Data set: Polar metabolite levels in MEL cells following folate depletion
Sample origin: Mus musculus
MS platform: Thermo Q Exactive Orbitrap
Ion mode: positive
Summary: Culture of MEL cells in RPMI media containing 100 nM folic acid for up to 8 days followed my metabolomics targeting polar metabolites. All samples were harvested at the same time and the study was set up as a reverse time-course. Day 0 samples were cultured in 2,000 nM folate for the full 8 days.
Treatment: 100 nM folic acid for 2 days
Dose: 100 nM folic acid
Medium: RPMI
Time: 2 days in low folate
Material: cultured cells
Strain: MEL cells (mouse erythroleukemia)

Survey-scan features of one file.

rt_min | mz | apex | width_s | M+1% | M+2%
16.05 | 150.112 | 8.4e4 | 470 | - | -
16.20 | 176.139 | 7.1e4 | 68 | - | -
16.48 | 270.148 | 6.1e4 | 66 | - | -
16.50 | 257.153 | 6.4e4 | 9 | - | -
16.61 | 287.244 | 2.9e5 | 70 | - | -
16.86 | 291.640 | 1.9e5 | 3 | 23 | -
16.86 | 300.645 | 6.8e4 | 5 | - | -
17.01 | 158.165 | 7.3e5 | 139 | - | -
17.39 | 159.168 | 7.1e4 | 121 | - | -
17.49 | 346.982 | 6.8e4 | 164 | - | -
17.64 | 174.001 | 8.2e4 | 128 | - | -
17.64 | 233.967 | 8.2e4 | 168 | - | -
17.66 | 119.090 | 2.6e5 | 537 | - | -
17.66 | 155.990 | 6.8e4 | 133 | - | -
17.69 | 144.138 | 8.3e4 | 263 | - | -
17.69 | 185.165 | 7.8e4 | 338 | - | -
17.84 | 351.937 | 1.1e5 | 136 | - | -
18.06 | 198.001 | 1.3e5 | 187 | - | -
18.09 | 157.134 | 2.2e5 | 290 | - | -
18.09 | 197.017 | 1.9e5 | 168 | - | -
18.17 | 143.154 | 2.0e5 | 348 | - | -
18.17 | 273.960 | 9.9e4 | 131 | - | -
18.17 | 374.903 | 1.1e5 | 115 | 16 | -
18.49 | 144.066 | 8.6e4 | 280 | - | -
18.52 | 102.013 | 8.9e4 | 125 | - | -
18.54 | 143.040 | 5.7e5 | 181 | 5 | -
18.54 | 119.040 | 1.3e5 | 97 | - | -
18.54 | 181.939 | 1.0e5 | 26 | - | -
18.54 | 120.024 | 8.0e4 | 140 | - | -
18.59 | 296.926 | 1.0e5 | 47 | - | -
18.67 | 203.223 | 1.9e5 | 67 | 12 | -
18.67 | 218.949 | 8.0e4 | 28 | - | -
18.79 | 215.223 | 7.7e4 | 75 | - | -
18.79 | 122.006 | 7.5e4 | 75 | - | -
18.82 | 126.055 | 8.7e4 | 266 | - | -
18.87 | 128.947 | 5.9e5 | 23 | - | -
18.87 | 202.921 | 3.3e5 | 47 | - | -
18.87 | 128.946 | 2.7e5 | 9 | - | -
18.87 | 168.938 | 1.2e5 | 4 | - | -
18.87 | 184.920 | 6.3e4 | 10 | - | -
